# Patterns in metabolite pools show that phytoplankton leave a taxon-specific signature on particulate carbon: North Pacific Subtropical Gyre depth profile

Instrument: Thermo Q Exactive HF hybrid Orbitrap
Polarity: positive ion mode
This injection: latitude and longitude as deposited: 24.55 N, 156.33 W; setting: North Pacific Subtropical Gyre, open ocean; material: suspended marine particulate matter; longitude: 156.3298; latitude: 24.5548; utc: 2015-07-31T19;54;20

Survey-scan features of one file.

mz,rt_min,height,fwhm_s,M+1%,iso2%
133.033,8.57,5.2e4,6,-,-
284.041,8.58,5.6e4,11,-,-
199.169,8.58,3.5e5,3,-,-
141.047,8.58,1.7e5,3,-,-
195.123,8.58,1.5e5,4,15,-
372.275,8.58,5.3e4,2,-,-
348.259,8.58,4.5e4,5,-,-
216.096,8.59,7.3e4,6,-,-
396.275,8.60,5.2e4,3,-,-
311.186,8.61,7.6e5,3,17,-
356.243,8.61,1.8e5,3,21,-
343.227,8.61,9.9e4,3,-,-
599.305,8.61,8.2e4,3,45,-
317.196,8.61,6.5e4,3,-,-
333.167,8.61,6.4e4,3,-,-
593.296,8.61,6.1e4,3,49,-
203.605,8.61,5.8e4,2,-,-
615.278,8.61,5.1e4,2,-,-
191.180,8.62,6.5e4,3,-,-
216.097,8.63,7.2e4,6,-,-
156.991,8.64,4.3e5,3,-,-
406.223,8.64,6.3e4,2,-,-
343.154,8.64,5.9e4,2,-,-
378.192,8.64,5.1e4,3,-,-
343.296,8.67,1.0e5,3,24,-
94.547,8.67,6.7e4,3,-,-
201.589,8.68,1.1e5,3,19,-
396.275,8.68,7.5e4,3,24,-
172.170,8.68,5.2e5,1,-,-
95.050,8.68,3.8e5,24,-,-
127.039,8.68,2.9e5,1,-,-
351.217,8.68,1.2e5,3,25,-
181.122,8.68,9.6e4,3,-,-
126.055,8.68,5.9e4,2,-,-
215.201,8.68,4.9e4,6,-,-
195.123,8.69,1.5e5,5,-,-
141.047,8.69,1.5e5,2,-,-
333.206,8.69,4.9e4,4,-,-
432.239,8.74,4.6e4,3,-,-
195.123,8.75,1.5e5,4,-,-
127.039,8.75,1.3e5,2,-,-
136.062,8.76,7.5e5,2,4,-
141.047,8.76,2.0e5,2,-,-
167.070,8.77,5.8e4,16,-,-
396.275,8.78,8.7e4,3,-,-
156.991,8.78,4.3e5,8,-,-
368.244,8.78,6.9e4,3,-,-
109.524,8.78,6.3e4,7,-,-
345.170,8.78,5.6e4,3,-,-
351.217,8.79,7.2e4,3,-,-
333.206,8.79,5.0e4,4,-,-
199.181,8.80,2.1e5,170,-,-
188.564,8.80,1.7e5,12,-,-
215.090,8.81,1.0e5,162,-,-
94.546,8.81,9.5e4,7,-,-
216.096,8.81,6.7e4,9,-,-
195.102,8.81,1.8e5,17,14,-
274.090,8.81,7.9e4,13,25,-
110.521,8.82,2.7e5,441,-,-
188.564,8.82,1.8e5,1,-,-
156.991,8.82,4.7e5,2,-,-
131.035,8.82,1.0e5,19,-,-
141.047,8.85,1.4e5,2,-,-
231.116,8.85,5.9e4,4,-,-
156.991,8.86,4.7e5,2,-,-
198.017,8.86,1.3e5,433,-,-
271.227,8.86,5.6e4,7,-,-
213.018,8.87,5.4e4,3,-,-
153.993,8.88,4.1e5,510,-,-
201.185,8.88,5.4e4,5,-,-
183.175,8.88,7.5e4,3,-,-
141.047,8.89,1.7e5,1,-,-
295.191,8.89,8.4e4,3,18,-
371.222,8.89,6.0e4,3,-,-
344.243,8.89,5.5e4,2,-,-
351.217,8.90,2.0e5,3,25,-
267.159,8.90,8.4e4,2,-,-
396.275,8.90,8.1e4,3,29,-
200.013,8.91,5.4e4,406,-,-
191.180,8.91,7.6e4,6,-,-
216.096,8.91,7.4e4,5,-,-
127.039,8.92,1.2e5,1,-,-
135.117,8.92,4.7e4,6,-,-
237.020,8.94,6.9e4,350,-,-
309.170,8.94,4.9e4,3,-,-
193.101,8.94,4.6e4,3,-,-
216.096,8.94,7.6e4,2,-,-
213.185,8.94,7.5e4,5,-,-
307.227,8.94,4.7e4,2,-,-
135.097,8.95,2.8e5,3,13,-
192.096,8.95,2.5e5,3,-,-
359.243,8.95,2.4e5,3,23,-
188.564,8.95,1.5e5,5,-,-
193.102,8.95,8.8e4,2,-,-
315.188,8.95,8.3e4,3,-,-
419.243,8.95,5.5e4,3,-,-
313.179,8.96,1.2e5,3,-,-
216.096,8.96,7.2e4,7,-,-
255.232,8.96,5.2e4,3,-,-
134.090,8.96,4.6e4,3,-,-
332.280,8.97,1.5e5,5,-,-
307.097,8.97,1.5e5,3,17,-
360.311,8.97,1.0e5,5,21,-
337.235,8.97,8.4e4,5,28,-
231.138,8.97,5.2e4,3,-,-
249.149,8.97,4.7e4,3,-,-
127.039,8.99,1.6e5,1,-,-
195.123,8.99,1.4e5,19,-,-
197.190,8.99,6.7e4,4,-,-
215.201,8.99,6.5e4,4,-,-
133.033,9.00,4.8e4,5,-,-
131.035,9.01,1.1e5,5,-,-
291.123,9.02,1.1e5,2,18,-
396.275,9.03,5.8e4,6,29,-
419.243,9.04,6.6e4,3,30,-
156.991,9.05,4.5e5,7,-,-
230.248,9.05,5.6e4,4,-,-
188.564,9.06,1.4e5,6,-,-
131.035,9.07,9.8e4,4,-,-
94.546,9.07,9.2e4,1,-,-
227.201,9.07,1.6e5,4,15,-
417.228,9.07,9.0e4,3,36,-
329.005,9.09,8.6e4,4,-,-
95.050,9.10,1.6e5,4,-,-
327.008,9.10,7.2e4,6,-,-
209.154,9.10,6.0e4,4,-,-
156.991,9.10,4.2e5,2,-,-
272.222,9.10,7.3e4,3,-,-
90.009,9.10,5.2e4,14,-,-
94.546,9.11,9.4e4,5,-,-
109.023,9.12,7.2e5,562,-,-
178.991,9.12,1.2e5,604,-,-
309.170,9.12,1.1e5,2,-,-
376.260,9.12,1.7e5,2,26,-
393.286,9.12,1.4e5,2,27,-
421.318,9.12,1.2e5,3,25,-
368.244,9.13,1.1e5,3,21,-
373.199,9.13,5.4e4,3,-,-
216.096,9.13,4.9e4,12,-,-
351.217,9.14,1.7e5,3,21,-
396.275,9.14,1.5e5,2,25,-
498.328,9.14,1.3e5,4,25,-
94.546,9.14,1.1e5,7,-,-
167.107,9.14,7.4e4,4,-,-
305.211,9.14,6.3e4,3,-,-
156.991,9.14,4.2e5,4,-,-
95.050,9.15,1.4e5,3,-,-
195.123,9.17,1.0e5,5,-,-
229.216,9.18,6.4e4,3,-,-
195.123,9.20,1.2e5,4,-,-
95.050,9.21,1.8e5,3,-,-
289.176,9.21,5.6e4,2,-,-
371.222,9.21,4.9e4,3,-,-
208.099,9.21,3.3e5,2,19,-
228.612,9.21,1.5e5,2,20,-
417.228,9.21,1.1e5,3,23,-
431.163,9.21,7.1e4,3,-,-
390.136,9.21,5.5e4,2,-,-
415.191,9.21,4.9e4,2,-,-
127.039,9.23,1.4e5,1,-,-
141.047,9.23,1.3e5,3,-,-
156.991,9.23,4.1e5,6,-,-
133.033,9.24,4.7e4,10,-,-
94.546,9.27,1.1e5,4,-,-
186.185,9.28,2.0e5,4,12,-
351.217,9.29,2.3e5,2,24,-
95.050,9.29,1.3e5,4,-,-
368.244,9.29,7.1e4,3,35,-
396.275,9.29,6.2e4,3,26,-
373.199,9.29,5.6e4,3,-,-
156.991,9.30,4.1e5,1,-,-
333.206,9.30,2.3e5,3,24,-
195.123,9.30,1.1e5,12,-,-
231.116,9.30,5.5e4,1,-,-
156.991,9.32,4.1e5,2,-,-
188.564,9.32,1.2e5,15,-,-
95.050,9.33,1.9e5,6,-,-
229.216,9.33,4.7e4,4,-,-
141.047,9.35,1.4e5,2,-,-
401.233,9.35,8.4e4,3,32,-
290.638,9.35,5.9e4,3,31,-
216.096,9.35,5.2e4,14,-,-
419.243,9.36,5.1e5,3,28,4
436.270,9.36,1.9e5,3,23,-
304.691,9.36,1.5e5,346,-,-
441.225,9.36,4.8e4,3,-,-
156.991,9.38,4.3e5,7,-,-
243.196,9.39,6.0e4,4,-,-
124.544,9.40,2.3e5,344,-,-
94.546,9.41,1.1e5,11,-,-
188.564,9.43,1.1e5,7,-,-
95.050,9.43,1.6e5,3,-,-
94.547,9.45,1.1e5,14,-,-
301.180,9.45,5.8e4,3,-,-
288.290,9.47,6.3e4,3,-,-
290.639,9.48,3.6e5,3,34,-
95.050,9.48,1.3e5,5,-,-
278.111,9.48,7.3e4,2,30,-
282.650,9.48,5.6e4,2,29,-
355.227,9.48,3.0e5,2,24,-
